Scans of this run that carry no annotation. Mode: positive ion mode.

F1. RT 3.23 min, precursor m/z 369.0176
mz:148.9673 int:64
mz:167.0285 int:66
mz:171.9548 int:75
mz:189.0612 int:53
mz:205.1361 int:58
mz:224.9117 int:58
mz:229.9218 int:100
mz:242.1131 int:58
mz:247.9277 int:77
mz:268.1183 int:60
mz:285.9484 int:57
mz:289.1342 int:58
mz:296.9933 int:55
mz:305.0011 int:58
mz:311.1658 int:57
mz:319.0061 int:68
mz:325.1492 int:60
mz:336.9039 int:62

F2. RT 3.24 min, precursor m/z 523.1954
mz:149.0663 int:14
mz:177.0528 int:16
mz:184.1328 int:11
mz:199.0895 int:12
mz:212.1111 int:12
mz:226.0788 int:11
mz:241.0964 int:26
mz:255.1137 int:35
mz:283.1104 int:33
mz:284.1127 int:18
mz:301.1225 int:11
mz:329.1510 int:24
mz:459.1386 int:100
mz:460.1433 int:25
mz:474.9717 int:14
mz:477.1494 int:51
mz:478.1263 int:15
mz:478.1563 int:15

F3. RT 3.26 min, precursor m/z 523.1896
mz:198.0801 int:12
mz:213.1028 int:18
mz:225.0654 int:11
mz:226.0751 int:10
mz:227.1198 int:29
mz:240.0904 int:26
mz:241.0949 int:49
mz:255.1116 int:40
mz:256.1149 int:13
mz:257.1373 int:12
mz:283.1064 int:70
mz:284.1066 int:15
mz:301.1183 int:100
mz:302.1197 int:33
mz:347.1529 int:10
mz:459.1414 int:36
mz:460.1369 int:21
mz:477.1518 int:29

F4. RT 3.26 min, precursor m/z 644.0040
mz:160.0912 int:5
mz:204.0995 int:6
mz:333.1395 int:6
mz:337.1610 int:6
mz:365.1059 int:5
mz:373.9611 int:6
mz:387.1400 int:5
mz:399.0745 int:5
mz:445.6990 int:6
mz:481.5255 int:9
mz:573.2432 int:5
mz:602.0175 int:15
mz:603.0156 int:7
mz:633.3613 int:5
mz:641.0091 int:15
mz:641.5890 int:5
mz:642.1693 int:6
mz:644.0081 int:100

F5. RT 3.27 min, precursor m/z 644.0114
mz:181.0740 int:7
mz:233.0718 int:7
mz:241.0079 int:8
mz:266.0268 int:8
mz:270.2024 int:7
mz:288.0836 int:9
mz:393.0703 int:7
mz:425.1823 int:7
mz:451.7176 int:7
mz:539.6124 int:8
mz:591.9536 int:7
mz:602.0106 int:7
mz:641.0042 int:14
mz:641.2410 int:8
mz:641.5079 int:9
mz:642.0246 int:8
mz:642.2886 int:9
mz:644.0063 int:100

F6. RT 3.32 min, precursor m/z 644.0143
mz:116.9860 int:4
mz:152.1156 int:4
mz:230.8479 int:5
mz:294.1815 int:5
mz:317.1426 int:5
mz:358.9522 int:4
mz:421.0924 int:5
mz:440.2036 int:4
mz:441.4501 int:5
mz:508.0078 int:5
mz:517.9915 int:5
mz:542.0001 int:4
mz:556.4782 int:4
mz:602.0183 int:18
mz:618.7341 int:4
mz:640.8212 int:5
mz:641.0040 int:16
mz:644.0079 int:100

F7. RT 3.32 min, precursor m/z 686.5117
mz:120.0798 int:100
mz:130.1025 int:31
mz:136.0744 int:48
mz:137.0770 int:39
mz:141.1023 int:45
mz:159.0951 int:63
mz:169.1082 int:26
mz:214.1360 int:31
mz:307.1166 int:34
mz:433.7646 int:26
mz:441.4325 int:26
mz:470.2661 int:27
mz:485.2862 int:31
mz:593.0914 int:26
mz:596.3237 int:27
mz:635.2651 int:30
mz:667.0142 int:44
mz:683.3083 int:30

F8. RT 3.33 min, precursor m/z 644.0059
mz:86.0953 int:7
mz:202.0463 int:6
mz:243.1833 int:8
mz:300.0113 int:6
mz:307.0262 int:5
mz:355.1866 int:5
mz:363.0699 int:8
mz:486.6536 int:8
mz:515.9566 int:6
mz:527.1133 int:6
mz:528.1080 int:7
mz:598.5521 int:6
mz:602.0403 int:7
mz:608.9532 int:6
mz:641.0024 int:30
mz:641.3967 int:8
mz:642.3408 int:7
mz:644.0123 int:100

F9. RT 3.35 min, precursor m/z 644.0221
mz:119.0426 int:31
mz:201.1251 int:30
mz:207.0340 int:29
mz:271.2041 int:29
mz:300.8792 int:31
mz:311.0087 int:43
mz:314.1893 int:33
mz:332.3369 int:29
mz:359.4019 int:31
mz:395.6812 int:33
mz:396.2764 int:30
mz:524.2589 int:32
mz:535.5050 int:30
mz:593.9838 int:36
mz:602.0306 int:52
mz:605.1702 int:29
mz:606.3820 int:41
mz:641.0045 int:100

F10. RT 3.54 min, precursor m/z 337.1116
mz:91.0572 int:77
mz:105.0722 int:67
mz:125.0563 int:44
mz:173.0683 int:50
mz:194.1242 int:100
mz:198.0548 int:77
mz:205.0796 int:46
mz:210.0856 int:44
mz:219.1242 int:54
mz:222.9842 int:46
mz:262.9951 int:69
mz:263.1400 int:56
mz:264.0450 int:96
mz:295.0512 int:56
mz:309.3267 int:56
mz:314.8684 int:52
mz:321.0610 int:44
mz:331.2159 int:50

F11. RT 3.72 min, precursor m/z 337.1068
mz:131.0906 int:6
mz:137.0944 int:4
mz:158.0953 int:4
mz:174.1254 int:5
mz:176.0462 int:6
mz:192.9928 int:4
mz:208.0936 int:5
mz:211.7501 int:4
mz:218.9214 int:6
mz:220.0067 int:6
mz:221.9488 int:6
mz:310.9827 int:4
mz:311.0780 int:6
mz:311.1628 int:4
mz:320.6956 int:6
mz:328.1608 int:6
mz:331.2086 int:11
mz:337.1081 int:100

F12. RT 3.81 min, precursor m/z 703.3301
mz:87.0401 int:9
mz:166.0518 int:18
mz:177.1272 int:11
mz:204.0937 int:11
mz:206.9683 int:10
mz:237.0561 int:11
mz:253.0377 int:9
mz:305.2001 int:8
mz:330.8634 int:10
mz:360.1458 int:9
mz:381.7353 int:10
mz:437.9354 int:9
mz:549.7495 int:9
mz:613.7896 int:11
mz:644.0106 int:100
mz:644.9879 int:16
mz:646.0323 int:13
mz:684.3875 int:9

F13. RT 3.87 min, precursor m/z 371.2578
mz:86.1007 int:44
mz:159.1145 int:33
mz:185.1345 int:36
mz:211.1494 int:60
mz:239.1808 int:34
mz:271.1670 int:37
mz:328.0008 int:36
mz:329.0008 int:38
mz:329.7396 int:35
mz:337.9990 int:50
mz:349.0041 int:44
mz:351.9392 int:34
mz:353.2446 int:94
mz:354.2466 int:36
mz:355.2648 int:50
mz:358.0069 int:76
mz:360.0147 int:52
mz:371.2538 int:100

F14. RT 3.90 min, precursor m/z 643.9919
mz:133.9758 int:56
mz:210.1302 int:49
mz:229.1577 int:52
mz:232.9398 int:51
mz:260.9338 int:56
mz:397.3104 int:59
mz:415.2942 int:75
mz:484.0416 int:54
mz:559.3766 int:56
mz:576.9049 int:60
mz:591.3900 int:78
mz:602.0268 int:100
mz:614.1266 int:51
mz:617.9584 int:70
mz:637.9769 int:60
mz:638.4819 int:49
mz:641.0083 int:60
mz:641.5047 int:70

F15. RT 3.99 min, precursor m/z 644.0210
mz:171.8566 int:58
mz:200.1553 int:41
mz:213.1640 int:48
mz:215.0356 int:41
mz:232.9234 int:42
mz:297.2184 int:41
mz:320.1028 int:39
mz:355.2697 int:39
mz:379.3056 int:48
mz:415.3153 int:65
mz:415.3517 int:79
mz:433.3361 int:57
mz:522.0059 int:47
mz:528.2219 int:47
mz:537.5997 int:44
mz:568.2164 int:43
mz:604.5809 int:41
mz:640.9976 int:100

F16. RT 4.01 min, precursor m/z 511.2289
mz:177.0534 int:9
mz:197.0081 int:11
mz:220.0063 int:10
mz:284.1409 int:12
mz:305.9442 int:10
mz:317.2448 int:13
mz:335.2213 int:10
mz:354.1575 int:9
mz:403.1116 int:10
mz:413.2657 int:100
mz:414.2668 int:40
mz:414.8895 int:9
mz:419.0711 int:11
mz:431.2747 int:34
mz:432.2813 int:17
mz:463.9203 int:9
mz:476.2754 int:11
mz:481.7776 int:10

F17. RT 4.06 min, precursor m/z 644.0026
mz:253.1996 int:7
mz:331.1323 int:8
mz:337.1000 int:6
mz:360.1371 int:6
mz:376.8453 int:8
mz:379.2966 int:19
mz:413.3053 int:7
mz:415.3181 int:17
mz:416.2799 int:8
mz:422.0237 int:6
mz:469.4620 int:7
mz:547.1489 int:7
mz:574.3368 int:7
mz:586.7466 int:6
mz:602.0168 int:15
mz:609.6407 int:6
mz:641.0154 int:14
mz:644.0078 int:100

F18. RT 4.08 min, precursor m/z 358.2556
mz:81.0730 int:11
mz:117.0534 int:7
mz:137.1336 int:8
mz:155.1362 int:15
mz:199.1563 int:6
mz:208.1732 int:11
mz:247.9357 int:8
mz:263.1019 int:6
mz:276.1170 int:6
mz:289.9112 int:6
mz:292.2596 int:8
mz:308.9985 int:7
mz:316.6631 int:6
mz:339.1212 int:7
mz:341.1473 int:9
mz:347.1601 int:7
mz:347.9965 int:6
mz:358.2606 int:100

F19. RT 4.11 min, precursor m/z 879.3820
mz:177.0544 int:100
mz:200.0649 int:10
mz:221.9802 int:13
mz:265.1541 int:19
mz:291.1322 int:61
mz:292.1435 int:15
mz:295.0836 int:12
mz:308.0677 int:27
mz:325.1113 int:22
mz:351.0779 int:20
mz:413.2084 int:14
mz:439.1828 int:29
mz:440.1854 int:10
mz:441.1923 int:16
mz:627.2171 int:11
mz:658.6396 int:16
mz:704.3262 int:11
mz:879.3908 int:58

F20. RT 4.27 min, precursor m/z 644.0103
mz:112.0699 int:11
mz:120.0847 int:14
mz:214.0897 int:10
mz:233.1580 int:9
mz:304.9676 int:10
mz:399.2383 int:12
mz:445.2249 int:12
mz:475.7482 int:15
mz:481.2525 int:12
mz:521.2053 int:11
mz:563.5360 int:16
mz:567.2125 int:15
mz:586.1930 int:22
mz:616.7598 int:11
mz:623.2715 int:10
mz:641.0110 int:29
mz:641.5397 int:17
mz:644.0138 int:100

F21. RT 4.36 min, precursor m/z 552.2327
mz:175.1416 int:9
mz:251.0928 int:11
mz:395.2268 int:33
mz:396.2297 int:10
mz:413.2347 int:48
mz:414.2385 int:16
mz:431.2466 int:27
mz:449.2571 int:16
mz:493.1902 int:24
mz:494.1990 int:11
mz:511.1638 int:10
mz:511.2066 int:34
mz:512.2031 int:24
mz:513.2028 int:12
mz:529.2144 int:100
mz:530.2155 int:53
mz:531.2154 int:9
mz:547.2192 int:10

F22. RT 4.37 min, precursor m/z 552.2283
mz:215.1816 int:6
mz:249.0896 int:6
mz:357.2836 int:6
mz:395.2296 int:18
mz:396.2302 int:8
mz:413.2374 int:50
mz:414.2444 int:13
mz:431.2501 int:22
mz:449.2556 int:12
mz:493.1942 int:25
mz:511.2032 int:30
mz:512.2025 int:6
mz:513.2081 int:8
mz:513.2731 int:7
mz:529.2158 int:100
mz:530.2215 int:21
mz:531.2241 int:14
mz:547.2269 int:14

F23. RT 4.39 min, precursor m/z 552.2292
mz:175.1489 int:7
mz:185.1642 int:6
mz:331.1642 int:9
mz:395.2301 int:19
mz:413.2350 int:67
mz:414.2409 int:25
mz:415.2424 int:6
mz:431.2476 int:22
mz:449.2533 int:11
mz:493.1936 int:30
mz:494.1943 int:6
mz:511.2030 int:55
mz:512.2069 int:10
mz:513.2078 int:7
mz:529.2137 int:100
mz:530.2150 int:36
mz:530.7346 int:7
mz:531.2057 int:6

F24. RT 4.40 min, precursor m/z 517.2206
mz:142.9381 int:100
mz:149.0964 int:11
mz:169.0016 int:10
mz:175.1510 int:10
mz:183.0882 int:14
mz:214.1089 int:10
mz:283.1683 int:10
mz:315.1535 int:11
mz:331.2208 int:10
mz:350.9229 int:10
mz:357.2976 int:10
mz:417.0725 int:12
mz:431.0465 int:11
mz:465.1852 int:12
mz:473.2052 int:11
mz:487.5425 int:15
mz:500.2500 int:11
mz:517.2191 int:77

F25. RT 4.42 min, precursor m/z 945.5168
mz:95.0860 int:9
mz:169.1179 int:9
mz:175.1503 int:9
mz:193.1237 int:10
mz:217.1956 int:9
mz:255.0706 int:10
mz:305.1433 int:8
mz:357.2784 int:100
mz:358.2356 int:12
mz:358.2833 int:38
mz:358.9829 int:8
mz:359.3018 int:11
mz:485.9362 int:10
mz:618.7481 int:9
mz:622.0393 int:10
mz:705.2490 int:9
mz:724.4215 int:9
mz:739.8270 int:8

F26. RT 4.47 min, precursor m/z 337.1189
mz:97.0646 int:25
mz:183.0659 int:29
mz:198.0722 int:31
mz:213.9710 int:30
mz:228.8668 int:26
mz:238.0663 int:30
mz:248.0815 int:26
mz:254.9700 int:23
mz:255.2113 int:24
mz:275.1961 int:22
mz:292.0280 int:27
mz:297.1552 int:50
mz:299.1211 int:26
mz:301.1539 int:28
mz:302.0989 int:100
mz:315.0580 int:30
mz:325.1437 int:32
mz:334.9215 int:22

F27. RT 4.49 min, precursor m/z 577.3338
mz:86.0969 int:8
mz:123.0711 int:7
mz:199.0381 int:6
mz:239.1771 int:7
mz:284.1301 int:7
mz:325.1528 int:7
mz:381.9845 int:7
mz:384.9354 int:7
mz:423.0224 int:6
mz:437.9008 int:7
mz:482.8304 int:8
mz:485.7810 int:7
mz:491.0756 int:8
mz:532.4449 int:6
mz:543.4805 int:6
mz:545.7347 int:7
mz:547.0932 int:7
mz:577.3328 int:100

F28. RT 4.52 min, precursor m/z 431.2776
mz:164.0835 int:2
mz:164.9168 int:2
mz:207.9934 int:2
mz:213.1405 int:2
mz:215.0547 int:2
mz:227.1832 int:2
mz:302.2213 int:2
mz:355.2633 int:8
mz:356.2754 int:3
mz:373.2660 int:2
mz:374.2748 int:2
mz:381.6913 int:2
mz:398.1008 int:2
mz:411.2146 int:3
mz:412.2257 int:4
mz:421.2515 int:2
mz:429.2261 int:4
mz:431.2777 int:100

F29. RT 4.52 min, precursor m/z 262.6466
mz:147.1217 int:5
mz:159.1127 int:6
mz:170.0740 int:8
mz:173.0908 int:5
mz:185.0781 int:6
mz:195.0373 int:4
mz:196.0911 int:6
mz:197.0995 int:8
mz:210.1070 int:5
mz:215.1221 int:11
mz:224.1268 int:29
mz:224.8038 int:5
mz:233.1293 int:48
mz:233.8502 int:5
mz:241.1312 int:5
mz:242.1356 int:100
mz:244.8489 int:5
mz:251.1420 int:16

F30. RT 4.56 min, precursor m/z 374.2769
mz:145.1011 int:5
mz:159.1171 int:5
mz:171.1168 int:4
mz:185.1327 int:4
mz:199.1484 int:5
mz:213.1636 int:6
mz:227.1797 int:4
mz:239.1812 int:9
mz:245.1534 int:8
mz:247.1688 int:3
mz:254.2038 int:6
mz:255.2084 int:3
mz:273.1851 int:4
mz:337.2532 int:6
mz:355.2637 int:100
mz:356.2672 int:28
mz:357.2709 int:5
mz:374.2775 int:9

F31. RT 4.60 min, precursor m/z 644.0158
mz:177.0483 int:8
mz:215.0333 int:8
mz:287.1443 int:6
mz:290.1807 int:9
mz:334.1290 int:8
mz:355.2728 int:12
mz:356.0512 int:7
mz:363.1812 int:7
mz:421.1741 int:7
mz:426.1755 int:7
mz:467.2780 int:6
mz:496.1373 int:7
mz:521.8499 int:9
mz:530.2294 int:6
mz:560.2234 int:7
mz:566.6605 int:7
mz:602.0289 int:11
mz:644.0108 int:100

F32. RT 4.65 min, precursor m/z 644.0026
mz:159.0903 int:41
mz:186.0921 int:29
mz:276.1857 int:34
mz:311.9109 int:29
mz:375.6554 int:40
mz:378.3533 int:30
mz:383.3256 int:34
mz:393.2718 int:35
mz:403.1041 int:32
mz:428.0490 int:50
mz:475.3351 int:38
mz:521.8057 int:43
mz:523.2404 int:30
mz:553.1141 int:38
mz:573.2789 int:66
mz:598.0004 int:35
mz:636.9282 int:43
mz:641.0028 int:100

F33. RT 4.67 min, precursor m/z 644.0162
mz:105.0689 int:6
mz:177.0523 int:6
mz:305.1559 int:6
mz:384.1199 int:6
mz:390.2555 int:6
mz:424.8233 int:6
mz:459.2644 int:7
mz:471.8218 int:7
mz:509.0092 int:8
mz:528.4754 int:7
mz:547.8737 int:6
mz:549.1250 int:8
mz:594.7943 int:7
mz:602.0274 int:14
mz:605.5563 int:6
mz:623.0124 int:7
mz:641.0081 int:26
mz:644.0150 int:100

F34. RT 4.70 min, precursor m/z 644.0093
mz:118.0882 int:8
mz:211.0159 int:6
mz:213.1648 int:6
mz:255.1017 int:11
mz:256.1042 int:6
mz:342.1131 int:7
mz:382.3300 int:8
mz:431.0843 int:9
mz:449.3376 int:8
mz:466.1716 int:7
mz:468.1974 int:6
mz:531.7935 int:7
mz:555.9667 int:8
mz:599.2260 int:7
mz:614.0351 int:6
mz:635.0649 int:7
mz:641.0005 int:14
mz:644.0103 int:100

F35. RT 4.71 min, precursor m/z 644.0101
mz:247.0268 int:8
mz:297.0485 int:9
mz:297.1132 int:8
mz:320.9966 int:8
mz:324.1658 int:9
mz:402.9718 int:8
mz:413.1929 int:9
mz:472.3001 int:8
mz:526.9547 int:8
mz:588.7348 int:9
mz:597.0859 int:9
mz:602.0228 int:10
mz:602.7748 int:10
mz:615.0003 int:10
mz:622.0820 int:12
mz:641.0045 int:11
mz:641.5117 int:10
mz:644.0114 int:100

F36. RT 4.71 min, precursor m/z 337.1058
mz:158.9557 int:6
mz:160.1128 int:5
mz:193.0430 int:5
mz:198.9996 int:8
mz:213.9668 int:6
mz:232.9947 int:5
mz:263.1509 int:6
mz:263.1656 int:9
mz:267.1352 int:5
mz:268.0887 int:8
mz:295.9128 int:6
mz:298.1764 int:7
mz:312.9214 int:6
mz:316.0313 int:8
mz:320.1651 int:8
mz:329.1804 int:6
mz:331.2102 int:12
mz:337.1062 int:100

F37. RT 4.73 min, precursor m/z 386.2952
mz:109.0885 int:41
mz:109.1033 int:100
mz:121.0288 int:41
mz:124.0712 int:48
mz:136.1192 int:44
mz:137.0972 int:43
mz:203.1337 int:41
mz:256.2166 int:43
mz:284.0088 int:43
mz:300.1668 int:63
mz:314.9191 int:51
mz:329.2031 int:48
mz:341.0263 int:62
mz:343.0126 int:43
mz:359.6660 int:43
mz:364.3595 int:46
mz:367.3393 int:94
mz:384.7075 int:48

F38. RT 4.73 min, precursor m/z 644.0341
mz:103.0371 int:60
mz:120.0803 int:54
mz:187.1515 int:52
mz:263.8109 int:50
mz:286.0215 int:52
mz:297.2380 int:56
mz:322.9919 int:52
mz:357.0332 int:63
mz:387.1155 int:50
mz:403.3753 int:58
mz:449.6909 int:50
mz:518.5801 int:73
mz:523.2382 int:52
mz:540.0230 int:100
mz:605.2549 int:54
mz:607.0621 int:52
mz:625.1528 int:52
mz:642.3324 int:56

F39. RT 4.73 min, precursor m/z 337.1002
mz:83.0615 int:47
mz:116.9801 int:56
mz:121.1015 int:40
mz:143.0853 int:44
mz:158.0739 int:53
mz:192.8961 int:56
mz:208.9983 int:49
mz:212.9158 int:42
mz:213.8890 int:69
mz:218.8577 int:49
mz:238.0104 int:51
mz:240.1102 int:51
mz:250.8842 int:100
mz:304.0124 int:47
mz:313.2083 int:42
mz:315.1445 int:42
mz:326.0899 int:76
mz:331.0547 int:44

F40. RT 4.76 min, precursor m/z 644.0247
mz:159.1156 int:53
mz:165.0735 int:64
mz:220.9925 int:100
mz:252.9518 int:49
mz:255.2066 int:53
mz:258.1263 int:82
mz:286.9909 int:53
mz:293.0980 int:51
mz:368.8793 int:64
mz:465.3033 int:53
mz:482.0825 int:71
mz:539.9978 int:49
mz:589.4543 int:62
mz:597.4463 int:53
mz:598.1310 int:51
mz:619.0120 int:58
mz:625.8333 int:65
mz:641.3958 int:56

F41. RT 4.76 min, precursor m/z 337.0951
mz:91.0531 int:100
mz:95.0378 int:77
mz:126.0384 int:63
mz:140.0538 int:46
mz:152.8916 int:71
mz:157.0583 int:51
mz:183.9090 int:46
mz:184.1243 int:51
mz:189.0178 int:63
mz:223.0883 int:80
mz:248.1093 int:89
mz:249.0364 int:60
mz:251.9330 int:51
mz:277.1146 int:66
mz:277.1403 int:49
mz:292.9516 int:89
mz:314.2144 int:51
mz:319.2132 int:66

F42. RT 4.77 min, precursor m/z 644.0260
mz:142.9398 int:51
mz:161.1331 int:67
mz:188.0705 int:51
mz:213.9707 int:58
mz:254.9281 int:55
mz:330.1868 int:51
mz:351.9666 int:49
mz:413.3139 int:49
mz:432.2204 int:62
mz:441.5306 int:51
mz:444.2667 int:56
mz:446.4525 int:49
mz:453.1369 int:64
mz:498.9040 int:60
mz:535.5803 int:51
mz:555.2536 int:69
mz:602.9268 int:73
mz:640.9986 int:100

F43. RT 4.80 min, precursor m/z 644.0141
mz:137.0030 int:6
mz:199.0224 int:8
mz:333.9818 int:10
mz:360.1657 int:6
mz:370.1458 int:8
mz:384.0587 int:8
mz:395.4573 int:8
mz:467.2602 int:7
mz:517.0558 int:7
mz:529.2122 int:7
mz:537.0124 int:8
mz:537.4828 int:6
mz:571.4236 int:7
mz:573.3973 int:6
mz:601.9661 int:6
mz:616.2775 int:6
mz:641.6105 int:7
mz:644.0140 int:100

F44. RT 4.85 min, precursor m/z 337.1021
mz:115.0348 int:6
mz:158.9287 int:6
mz:162.9229 int:7
mz:162.9996 int:5
mz:195.9656 int:5
mz:203.0246 int:7
mz:243.2177 int:5
mz:248.1271 int:6
mz:257.1630 int:7
mz:271.2085 int:8
mz:272.8859 int:5
mz:287.0183 int:6
mz:298.8650 int:6
mz:303.1386 int:9
mz:320.1632 int:5
mz:331.2164 int:6
mz:335.1994 int:6
mz:337.1063 int:100

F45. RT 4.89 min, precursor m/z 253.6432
mz:111.1193 int:4
mz:116.8726 int:6
mz:119.0854 int:5
mz:145.1015 int:4
mz:149.1304 int:5
mz:159.1176 int:4
mz:161.1317 int:7
mz:163.1020 int:5
mz:177.0770 int:5
mz:187.1063 int:5
mz:203.0588 int:6
mz:206.1164 int:11
mz:215.1227 int:25
mz:224.1253 int:100
mz:224.2468 int:5
mz:225.1276 int:14
mz:233.1307 int:72
mz:245.1432 int:8

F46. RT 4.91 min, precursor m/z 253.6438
mz:135.1181 int:5
mz:153.0168 int:5
mz:159.1193 int:7
mz:161.1369 int:7
mz:182.0957 int:6
mz:187.0703 int:8
mz:187.1067 int:5
mz:196.1153 int:6
mz:215.1174 int:23
mz:224.0242 int:5
mz:224.1245 int:100
mz:227.1844 int:5
mz:232.9337 int:5
mz:233.1313 int:32
mz:234.1360 int:6
mz:235.8000 int:5
mz:242.1360 int:10
mz:245.1241 int:7

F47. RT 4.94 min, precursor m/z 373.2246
mz:107.0858 int:58
mz:177.1219 int:65
mz:227.1118 int:84
mz:229.9197 int:85
mz:261.1807 int:85
mz:261.9300 int:56
mz:274.9277 int:78
mz:296.9416 int:75
mz:307.9655 int:58
mz:315.1270 int:56
mz:324.6508 int:64
mz:327.9549 int:89
mz:336.2898 int:100
mz:355.2559 int:95
mz:357.2752 int:73
mz:357.9597 int:67
mz:360.0147 int:98
mz:373.2234 int:84

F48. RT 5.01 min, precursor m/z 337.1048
mz:146.0195 int:5
mz:160.0598 int:6
mz:191.1836 int:6
mz:200.0170 int:5
mz:255.9820 int:4
mz:285.0753 int:5
mz:285.1653 int:5
mz:291.1090 int:5
mz:299.1750 int:6
mz:310.9188 int:5
mz:311.1845 int:5
mz:314.1842 int:6
mz:320.1541 int:8
mz:331.1340 int:6
mz:331.2163 int:8
mz:333.1111 int:5
mz:335.2287 int:6
mz:337.1066 int:100

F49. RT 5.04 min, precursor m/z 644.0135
mz:157.0941 int:7
mz:195.1204 int:12
mz:224.0338 int:10
mz:267.1465 int:7
mz:434.0252 int:9
mz:457.0592 int:7
mz:502.7381 int:7
mz:541.5216 int:8
mz:584.1880 int:8
mz:587.9838 int:7
mz:596.5718 int:11
mz:602.0364 int:14
mz:620.9562 int:7
mz:622.0134 int:9
mz:625.2142 int:7
mz:641.0009 int:10
mz:641.4684 int:8
mz:644.0062 int:100

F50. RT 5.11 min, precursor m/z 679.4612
mz:163.0593 int:9
mz:257.1506 int:11
mz:259.2107 int:10
mz:260.8127 int:8
mz:262.2310 int:13
mz:276.1365 int:9
mz:354.2716 int:16
mz:463.2286 int:9
mz:484.2327 int:10
mz:511.2867 int:9
mz:515.1911 int:9
mz:518.6144 int:9
mz:583.3885 int:11
mz:594.0675 int:9
mz:653.3680 int:9
mz:657.8309 int:9
mz:658.9978 int:9
mz:679.4648 int:100

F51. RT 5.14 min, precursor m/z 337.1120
mz:119.0861 int:80
mz:141.0151 int:56
mz:165.0969 int:71
mz:205.0072 int:51
mz:219.0290 int:54
mz:226.9812 int:59
mz:233.1361 int:49
mz:261.8658 int:59
mz:300.7988 int:41
mz:313.1685 int:56
mz:315.0321 int:85
mz:317.0141 int:59
mz:318.1777 int:78
mz:321.3196 int:71
mz:328.9063 int:51
mz:329.1959 int:80
mz:335.1549 int:73
mz:335.2307 int:100

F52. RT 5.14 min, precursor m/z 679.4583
mz:143.9870 int:3
mz:256.9800 int:2
mz:296.2599 int:3
mz:304.9950 int:2
mz:321.1308 int:2
mz:350.1465 int:3
mz:382.8392 int:3
mz:485.3575 int:2
mz:486.9921 int:2
mz:509.0243 int:2
mz:516.6082 int:3
mz:555.8732 int:2
mz:591.0302 int:2
mz:609.8259 int:2
mz:621.3101 int:2
mz:626.5796 int:3
mz:629.3341 int:2
mz:679.4634 int:100

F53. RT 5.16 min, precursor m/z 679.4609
mz:124.1044 int:3
mz:158.9074 int:3
mz:162.1137 int:2
mz:186.0673 int:3
mz:331.2108 int:3
mz:490.0300 int:3
mz:525.1139 int:3
mz:525.5706 int:3
mz:536.7596 int:3
mz:545.2496 int:3
mz:552.0442 int:2
mz:561.1907 int:4
mz:581.3082 int:3
mz:609.6714 int:3
mz:630.9297 int:3
mz:638.1650 int:2
mz:660.1246 int:3
mz:679.4615 int:100

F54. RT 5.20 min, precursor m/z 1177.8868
mz:149.1318 int:1
mz:175.1490 int:2
mz:189.1642 int:1
mz:215.1770 int:3
mz:243.2112 int:1
mz:261.1863 int:1
mz:275.2014 int:2
mz:339.2718 int:3
mz:357.2138 int:1
mz:357.2793 int:100
mz:358.2819 int:22
mz:359.2852 int:3
mz:375.2892 int:7
mz:376.2903 int:2
mz:393.2997 int:1
mz:785.5928 int:30
mz:786.5972 int:17
mz:787.6035 int:4

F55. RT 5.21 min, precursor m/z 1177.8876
mz:147.1126 int:2
mz:163.1115 int:2
mz:275.2085 int:3
mz:339.2782 int:2
mz:357.1997 int:3
mz:357.2790 int:100
mz:358.2829 int:25
mz:359.2825 int:3
mz:375.2886 int:15
mz:376.2939 int:4
mz:393.3113 int:2
mz:749.5792 int:5
mz:767.5932 int:2
mz:783.9555 int:2
mz:785.5169 int:2
mz:785.5930 int:40
mz:786.5999 int:12
mz:787.6021 int:6

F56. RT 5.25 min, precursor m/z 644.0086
mz:102.0930 int:8
mz:164.8970 int:10
mz:168.0184 int:8
mz:200.9880 int:9
mz:223.0188 int:11
mz:279.1039 int:9
mz:322.8689 int:9
mz:340.8163 int:9
mz:372.3122 int:9
mz:386.9716 int:8
mz:417.1602 int:8
mz:516.5813 int:7
mz:536.6326 int:14
mz:559.1486 int:7
mz:620.9749 int:7
mz:622.9410 int:10
mz:640.9938 int:12
mz:644.0096 int:100

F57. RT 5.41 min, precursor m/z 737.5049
mz:120.0910 int:3
mz:184.0695 int:3
mz:265.0335 int:3
mz:327.9842 int:2
mz:356.0482 int:3
mz:410.0249 int:3
mz:414.9300 int:3
mz:425.3154 int:2
mz:429.1923 int:3
mz:620.2910 int:3
mz:648.9832 int:2
mz:670.7659 int:3
mz:670.8560 int:3
mz:685.9479 int:3
mz:715.0583 int:2
mz:733.5548 int:3
mz:735.9551 int:3
mz:737.5045 int:100

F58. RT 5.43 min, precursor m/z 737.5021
mz:136.0719 int:4
mz:364.8649 int:3
mz:370.9985 int:3
mz:443.0051 int:3
mz:535.3551 int:4
mz:574.9870 int:3
mz:615.0673 int:5
mz:621.2594 int:3
mz:637.0927 int:4
mz:661.4530 int:3
mz:663.3352 int:3
mz:673.0598 int:3
mz:680.5290 int:3
mz:691.9477 int:3
mz:694.8519 int:3
mz:695.9938 int:4
mz:734.5753 int:6
mz:737.5034 int:100

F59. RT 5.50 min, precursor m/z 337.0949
mz:95.0836 int:53
mz:133.0856 int:53
mz:154.9719 int:45
mz:195.0319 int:71
mz:206.8770 int:50
mz:216.1395 int:92
mz:233.9124 int:90
mz:235.1152 int:68
mz:236.1048 int:66
mz:271.0139 int:55
mz:275.1329 int:84
mz:277.1574 int:84
mz:286.0246 int:79
mz:296.0330 int:71
mz:303.1949 int:100
mz:314.0104 int:76
mz:333.9553 int:47
mz:335.2228 int:58

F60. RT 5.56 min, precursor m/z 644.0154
mz:187.1460 int:8
mz:245.0059 int:8
mz:266.0132 int:7
mz:270.0256 int:8
mz:338.2875 int:10
mz:380.9444 int:8
mz:430.8005 int:8
mz:438.1312 int:10
mz:456.0766 int:8
mz:464.1580 int:10
mz:484.5773 int:8
mz:525.2258 int:7
mz:567.4973 int:8
mz:579.8150 int:12
mz:580.4969 int:10
mz:584.7864 int:7
mz:608.0374 int:8
mz:644.0114 int:100

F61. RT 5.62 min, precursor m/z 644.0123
mz:87.1016 int:10
mz:151.0798 int:8
mz:172.9963 int:9
mz:185.1352 int:8
mz:206.9703 int:7
mz:210.9684 int:9
mz:213.0154 int:7
mz:301.1212 int:7
mz:427.1339 int:8
mz:493.0698 int:16
mz:496.1521 int:11
mz:515.7177 int:10
mz:539.2250 int:12
mz:540.2743 int:18
mz:598.3196 int:8
mz:600.3347 int:7
mz:602.5170 int:8
mz:644.0125 int:100

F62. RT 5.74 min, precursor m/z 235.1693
mz:90.9777 int:7
mz:115.1110 int:7
mz:135.0824 int:7
mz:140.0035 int:9
mz:176.9714 int:7
mz:179.1069 int:25
mz:182.0435 int:9
mz:188.0885 int:5
mz:211.1209 int:5
mz:217.1928 int:6
mz:229.9666 int:7
mz:230.9951 int:11
mz:231.9723 int:10
mz:235.1718 int:100

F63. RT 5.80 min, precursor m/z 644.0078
mz:85.0276 int:60
mz:136.9196 int:55
mz:151.1099 int:38
mz:154.9352 int:63
mz:190.9540 int:61
mz:213.9675 int:70
mz:241.1779 int:49
mz:281.0466 int:46
mz:317.0605 int:45
mz:459.3161 int:40
mz:478.1664 int:45
mz:526.2618 int:40
mz:528.2623 int:41
mz:539.2747 int:100
mz:557.2811 int:93
mz:575.2780 int:46
mz:598.3088 int:43
mz:627.3611 int:40

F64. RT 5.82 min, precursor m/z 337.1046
mz:88.0356 int:4
mz:123.0951 int:5
mz:213.1356 int:3
mz:230.8874 int:4
mz:247.0794 int:3
mz:257.0094 int:5
mz:272.0916 int:4
mz:275.9263 int:3
mz:292.3025 int:3
mz:298.9888 int:4
mz:313.2049 int:5
mz:325.1073 int:6
mz:331.2040 int:7
mz:337.1064 int:100

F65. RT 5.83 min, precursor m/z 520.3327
mz:102.0211 int:8
mz:104.1065 int:42
mz:140.0697 int:8
mz:160.0360 int:7
mz:184.0737 int:96
mz:185.0785 int:10
mz:199.0466 int:8
mz:199.0792 int:7
mz:249.1572 int:7
mz:317.9846 int:8
mz:325.2737 int:25
mz:339.2945 int:12
mz:355.2263 int:10
mz:376.9812 int:7
mz:476.0218 int:8
mz:494.9945 int:9
mz:502.3261 int:7
mz:520.3386 int:100

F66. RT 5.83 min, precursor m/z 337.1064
mz:86.0974 int:5
mz:131.0030 int:4
mz:137.0950 int:5
mz:176.9953 int:4
mz:179.9753 int:5
mz:257.1005 int:4
mz:262.1491 int:5
mz:266.1108 int:5
mz:271.1327 int:7
mz:276.2738 int:5
mz:291.9182 int:4
mz:306.7896 int:9
mz:308.8951 int:4
mz:320.2907 int:13
mz:330.9272 int:5
mz:331.2104 int:4
mz:337.1037 int:100

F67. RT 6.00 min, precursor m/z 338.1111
mz:136.9354 int:97
mz:172.9543 int:74
mz:192.1101 int:62
mz:192.8855 int:71
mz:246.9967 int:76
mz:259.1547 int:97
mz:278.1212 int:100
mz:287.0962 int:47
mz:294.9633 int:62
mz:295.1890 int:65
mz:315.0693 int:100
mz:319.1957 int:82
mz:320.1594 int:53
mz:333.2153 int:53

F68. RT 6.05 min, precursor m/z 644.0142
mz:109.0286 int:9
mz:121.1105 int:15
mz:165.0789 int:8
mz:207.0063 int:8
mz:226.9511 int:10
mz:313.2023 int:12
mz:317.0665 int:13
mz:340.9393 int:8
mz:408.7888 int:10
mz:441.2362 int:11
mz:481.1807 int:8
mz:553.2734 int:14
mz:555.3036 int:9
mz:560.2695 int:11
mz:583.0433 int:10
mz:598.1644 int:8
mz:642.4357 int:9
mz:644.0159 int:100

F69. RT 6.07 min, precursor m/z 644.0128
mz:116.0700 int:7
mz:190.1274 int:10
mz:245.1061 int:8
mz:265.0619 int:8
mz:317.0674 int:19
mz:330.1668 int:8
mz:339.0349 int:13
mz:340.1983 int:11
mz:344.1060 int:9
mz:358.0091 int:8
mz:455.1239 int:7
mz:522.3025 int:8
mz:530.3043 int:8
mz:543.2523 int:8
mz:592.2545 int:7
mz:594.5244 int:8
mz:625.4124 int:7
mz:644.0131 int:100

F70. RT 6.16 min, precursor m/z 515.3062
mz:86.0948 int:8
mz:104.1061 int:100
mz:146.9820 int:18
mz:184.0699 int:14
mz:260.9335 int:9
mz:307.0307 int:8
mz:313.2786 int:15
mz:371.2664 int:8
mz:415.2211 int:8
mz:459.2465 int:67
mz:460.2414 int:14
mz:462.1490 int:10
mz:470.0681 int:10
mz:485.7712 int:10
mz:489.2332 int:8
mz:489.5779 int:15
mz:495.8117 int:8
mz:513.3083 int:10

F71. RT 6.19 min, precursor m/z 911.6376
mz:171.1182 int:9
mz:338.0651 int:10
mz:366.1449 int:17
mz:446.2568 int:10
mz:518.3245 int:9
mz:526.2941 int:11
mz:592.2480 int:9
mz:593.2389 int:9
mz:610.9276 int:10
mz:637.8798 int:10
mz:652.1072 int:10
mz:697.6031 int:11
mz:778.4164 int:10
mz:782.0521 int:11
mz:812.0736 int:9
mz:850.9683 int:12
mz:909.6066 int:11
mz:911.6264 int:100

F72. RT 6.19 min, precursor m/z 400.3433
mz:85.0268 int:45
mz:115.9591 int:10
mz:155.9689 int:7
mz:201.0321 int:8
mz:214.9740 int:6
mz:221.2268 int:8
mz:236.2150 int:7
mz:239.2366 int:6
mz:247.3063 int:10
mz:257.2533 int:6
mz:318.1312 int:8
mz:357.2281 int:8
mz:360.2637 int:7
mz:366.9912 int:12
mz:378.2397 int:8
mz:382.3373 int:10
mz:384.2763 int:8
mz:400.3377 int:100

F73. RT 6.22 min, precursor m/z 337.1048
mz:121.0288 int:5
mz:175.1486 int:4
mz:179.0652 int:5
mz:200.9566 int:4
mz:206.9748 int:5
mz:219.0862 int:7
mz:249.2197 int:6
mz:254.9385 int:5
mz:279.1415 int:5
mz:299.0963 int:6
mz:313.2054 int:12
mz:321.2368 int:4
mz:330.8274 int:4
mz:331.9404 int:4
mz:337.1046 int:100

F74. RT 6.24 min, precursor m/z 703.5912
mz:124.9998 int:7
mz:151.0733 int:6
mz:166.0874 int:6
mz:184.0739 int:100
mz:297.1484 int:8
mz:303.9271 int:6
mz:403.0065 int:7
mz:478.3398 int:8
mz:521.1497 int:9
mz:551.2482 int:6
mz:555.2221 int:7
mz:563.4971 int:7
mz:596.9700 int:6
mz:644.0168 int:15
mz:646.0217 int:6
mz:662.2521 int:7
mz:684.0577 int:6
mz:703.5984 int:19

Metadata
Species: Homo sapiens
Acquired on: impact
Study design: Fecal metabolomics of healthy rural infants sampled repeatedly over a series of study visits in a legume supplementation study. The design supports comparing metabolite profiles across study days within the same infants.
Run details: material: feces; method: C18 reverse phase, ESI positive, Maxis Impact HD; extract: ethanol-water (9:1); clinical group: healthy; time: day 0
Dataset: Malawi Legume Study
